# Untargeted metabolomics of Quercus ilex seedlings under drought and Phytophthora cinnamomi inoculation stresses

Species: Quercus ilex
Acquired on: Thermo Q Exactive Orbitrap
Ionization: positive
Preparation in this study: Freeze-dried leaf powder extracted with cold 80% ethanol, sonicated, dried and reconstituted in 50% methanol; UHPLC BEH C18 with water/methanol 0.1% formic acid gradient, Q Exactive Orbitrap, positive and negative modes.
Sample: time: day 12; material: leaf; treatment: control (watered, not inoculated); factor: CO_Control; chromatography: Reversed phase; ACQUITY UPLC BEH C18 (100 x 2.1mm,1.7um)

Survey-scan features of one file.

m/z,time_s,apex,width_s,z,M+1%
441.1360,236,5.5e6,3,1,19
288.2165,236,2.2e6,2,1,19
260.1852,236,1.6e6,3,1,15
487.1775,237,1.7e6,2,1,21
315.0705,237,1.6e6,3,1,15
209.1144,237,1.6e6,2,-,-
425.1411,237,2.5e6,3,1,20
469.1309,237,2.1e6,3,1,20
462.2325,238,3.8e6,3,1,24
247.1324,238,2.6e6,2,1,18
449.1621,238,2.6e6,3,1,18
427.1952,238,2.2e6,3,1,23
281.1467,238,2.9e6,3,1,15
521.1831,238,2.2e6,4,1,22
259.1648,238,2.2e6,3,1,13
131.0701,239,8.6e6,3,1,7
177.0754,239,2.7e6,3,1,7
194.1021,239,2.5e6,3,1,9
427.1568,239,2.5e6,3,1,19
731.1595,239,4.2e6,2,1,39
441.0809,239,2.4e6,3,1,23
134.9962,240,3.6e6,6,-,-
167.0674,240,2.6e6,3,1,8
127.0751,240,2.1e6,3,-,-
115.0751,240,1.4e6,4,-,-
349.0889,241,1.3e7,3,1,17
344.1336,241,1.3e7,3,1,16
153.1271,241,2.8e6,5,1,12
165.0543,241,2.5e6,3,1,9
451.1225,241,2.5e6,3,1,23
229.1406,241,2.1e6,2,1,11
179.0699,241,2.0e6,7,1,9
372.1644,241,1.8e6,2,1,21
438.1022,241,1.7e6,2,1,17
135.1165,241,1.7e6,5,1,13
185.0806,241,9.7e6,3,1,10
347.1331,241,2.5e6,3,1,17
360.1436,241,1.1e7,2,1,23
439.1227,241,6.8e6,3,1,20
581.1645,241,4.5e6,2,1,33
